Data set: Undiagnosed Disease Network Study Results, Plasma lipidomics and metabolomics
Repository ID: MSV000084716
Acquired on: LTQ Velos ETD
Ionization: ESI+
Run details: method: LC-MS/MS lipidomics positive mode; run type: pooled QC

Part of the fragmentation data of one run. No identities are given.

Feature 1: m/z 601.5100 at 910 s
314.2376:100 315.2366:68 313.2475:61 601.5088:33 270.1618:7 271.1754:5 204.1406:5 203.2101:4 269.1753:4 583.4308:3 368.3607:3 369.3163:2

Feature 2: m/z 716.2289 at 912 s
355.0699:100 237.0794:63 359.0284:42 341.0179:37 285.0096:29 299.0620:23 281.0510:20 429.0892:16 223.0639:14 149.0449:12 225.0431:10 266.9990:8 371.1009:6 221.0846:6

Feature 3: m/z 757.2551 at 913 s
697.9354:100 739.7360:65 655.7927:40 682.5253:40 444.3218:40 594.2956:39 445.2566:36 681.5889:33 637.5679:31 698.7130:31 639.5133:30 559.8511:30 695.2676:30 483.1705:28

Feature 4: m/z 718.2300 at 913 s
357.0681:100 355.0699:83 237.0794:70 356.0706:41 361.0269:36 359.0287:33 341.0179:31 343.0162:31 239.0761:28 285.0100:24 238.0796:24 299.0612:23 431.0879:20 342.0175:20

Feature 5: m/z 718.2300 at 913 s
669.0366:100 431.0582:56 683.1456:49 447.0854:33 430.0594:26 429.0723:25 373.0629:14 445.1094:13 357.1329:13 446.0931:13 355.0477:12 371.0818:11 653.2083:8 667.6168:7

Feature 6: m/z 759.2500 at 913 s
184.0609:100 699.5995:48 724.1772:31 185.0755:27 677.1090:26 740.8098:24 555.2806:21 715.5333:21 658.5322:20 698.5906:20 700.4963:19 482.2564:13 673.5302:12 616.1818:11

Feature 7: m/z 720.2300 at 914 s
671.0476:100 685.1688:48 431.0440:38 433.0964:34 447.0587:24 432.0842:21 449.1284:18 357.0747:13 655.0244:10 373.1830:9 669.8102:9 430.0372:8 375.0833:7 448.1384:6

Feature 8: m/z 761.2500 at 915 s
184.0727:100 743.8259:37 701.4618:31 637.5739:28 663.0953:21 704.6025:20 496.2924:20 679.6096:19 730.6108:18 632.6052:13 702.6583:12 683.2576:11 489.2802:11 628.8460:11

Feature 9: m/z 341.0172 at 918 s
325.0600:100 326.0865:53 323.3445:8 327.0667:7 267.2617:5 281.2337:5 209.1177:5 137.1628:3 123.1293:3 81.1002:3 283.2613:3 254.2453:3 212.1794:2 229.2365:2

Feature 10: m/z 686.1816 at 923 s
669.3530:100 668.3060:61 601.2258:38 431.1025:38 628.3765:37 627.5260:33 429.1250:28 623.8188:14 604.8576:13 641.9742:13 239.0932:12 430.1714:11 238.1426:11 656.7042:11

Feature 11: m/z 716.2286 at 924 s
355.0699:100 237.0793:64 359.0287:44 341.0182:37 285.0097:32 281.0514:22 299.0616:19 429.0877:16 223.0644:11 225.0428:10 149.0447:10 266.9984:6 221.0848:5 371.0996:4

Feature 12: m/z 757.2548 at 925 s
739.2283:100 698.5078:78 697.4128:65 184.0286:59 457.2959:52 700.4963:50 573.4974:45 713.3464:40 620.2148:38 740.1494:37 701.6862:30 711.5295:24 613.2228:23 625.4052:23

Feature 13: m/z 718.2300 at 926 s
669.2488:100 431.1431:69 683.3187:49 447.1320:47 429.1107:32 445.1407:31 430.1346:30 668.5005:25 183.9959:21 373.0562:19 446.1186:19 371.1629:17 653.1412:15 357.0850:14

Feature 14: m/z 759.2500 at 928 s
183.9797:100 700.4865:61 673.8941:25 741.8117:23 635.4854:18 699.3909:17 701.4788:15 618.4930:12 715.4847:10 504.0823:9 698.7022:9 660.3615:9 741.1005:8 675.0872:8

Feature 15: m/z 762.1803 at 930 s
184.0733:100 185.0771:15 534.9698:15 437.2036:7 463.2198:5 149.0446:4 460.9530:4 186.0773:3 124.9995:2

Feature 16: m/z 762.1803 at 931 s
745.1968:100 655.0770:47 744.5116:28 727.0184:21 184.0778:19 711.2122:11 463.3531:11 437.3073:8 623.1905:7 743.3141:6 639.0826:6 703.6102:5 702.5096:4 185.0470:3

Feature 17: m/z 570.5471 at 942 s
272.2206:100 225.1162:43 254.2425:20 328.2728:16 496.4733:14 135.0577:9 149.0718:7 271.2590:6 120.9850:4 207.2016:4 123.0394:4 137.0540:4 151.1351:4 514.5590:3

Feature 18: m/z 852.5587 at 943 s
283.0352:100 592.5959:38 570.5695:34 610.5331:8 817.1573:5 283.8817:2 265.0283:2

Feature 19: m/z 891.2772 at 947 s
816.5659:100 545.2104:78 592.3604:72 619.3309:59 729.6264:45 872.5186:44 817.4247:43 498.4958:43 631.5410:40 667.2997:38 833.5339:36 574.3615:34 609.7331:27 858.5728:26

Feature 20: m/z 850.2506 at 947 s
355.0698:100 285.0099:33 359.0288:32 341.0173:30 281.0508:28 299.0607:22 223.0637:17 149.0441:13 225.0431:10 429.0910:10 266.9998:10 221.0836:7 184.0734:7 371.1014:6

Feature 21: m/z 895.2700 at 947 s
635.6044:100 739.6348:79 283.1759:76 743.5134:48 327.1673:44 836.8876:39 835.5385:32 308.9683:29 449.0858:25 863.6895:25 821.6534:25 807.5247:24 877.6287:23 342.1689:23

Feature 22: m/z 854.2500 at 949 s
819.1774:100 282.9964:29 357.0843:26 356.0366:15 818.2635:15 373.1390:14 359.0375:11 355.0366:10 571.5640:10 447.1290:10 358.1105:8 448.1631:7 505.1501:7 593.6802:7

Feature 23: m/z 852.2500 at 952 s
817.1875:100 355.0446:38 816.4210:34 357.1205:27 283.0018:17 356.1216:16 447.1567:14 505.1935:12 371.0414:12 815.2289:11 592.6596:11 373.0861:10 577.0276:10 281.1114:9

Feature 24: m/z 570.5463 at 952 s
272.3115:100 225.1969:44 514.2558:36 254.2776:16 328.3956:15 496.5394:13 135.0716:10 515.3340:9 553.5064:8 552.4495:7 149.0912:7 513.3210:6 273.2957:5 123.1185:4

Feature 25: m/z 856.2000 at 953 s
821.0285:100

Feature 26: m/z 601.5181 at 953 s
601.5134:100 345.2583:26 319.1956:25 265.2087:23 263.1862:22 527.4445:10 247.1706:8 163.1579:8 239.1611:7 149.0725:7 289.1863:7 321.2016:6 545.4514:6 245.1945:6

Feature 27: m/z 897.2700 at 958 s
837.4052:100 697.6157:42 838.4973:27 757.9345:22 637.7872:22 879.4629:17 812.6093:16 839.5748:14 636.4884:13 777.5382:12 512.3599:11 811.8351:10 794.4039:10 815.3450:10

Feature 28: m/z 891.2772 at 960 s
697.5773:100 831.5698:68 788.4836:45 874.2284:31 698.6511:30 833.5236:28 631.5245:26 832.5862:20 830.7516:18 816.8324:16 808.8171:15 861.0687:15 525.6332:13 721.6130:13

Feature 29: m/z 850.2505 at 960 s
815.0665:100 355.0593:71 790.5306:32 445.1082:22 503.1518:21 371.0416:21 791.5712:18 429.1469:15 577.1091:13 281.0538:12 813.7572:10 697.7193:6 593.2005:5 799.2330:5

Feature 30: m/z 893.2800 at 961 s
697.4404:100 875.8773:41 834.7890:40 835.6714:35 808.5323:32 833.4960:25 816.6099:22 863.7320:21 698.4911:20 607.5542:20 874.7302:14 635.6006:12 791.5934:11 792.4546:11
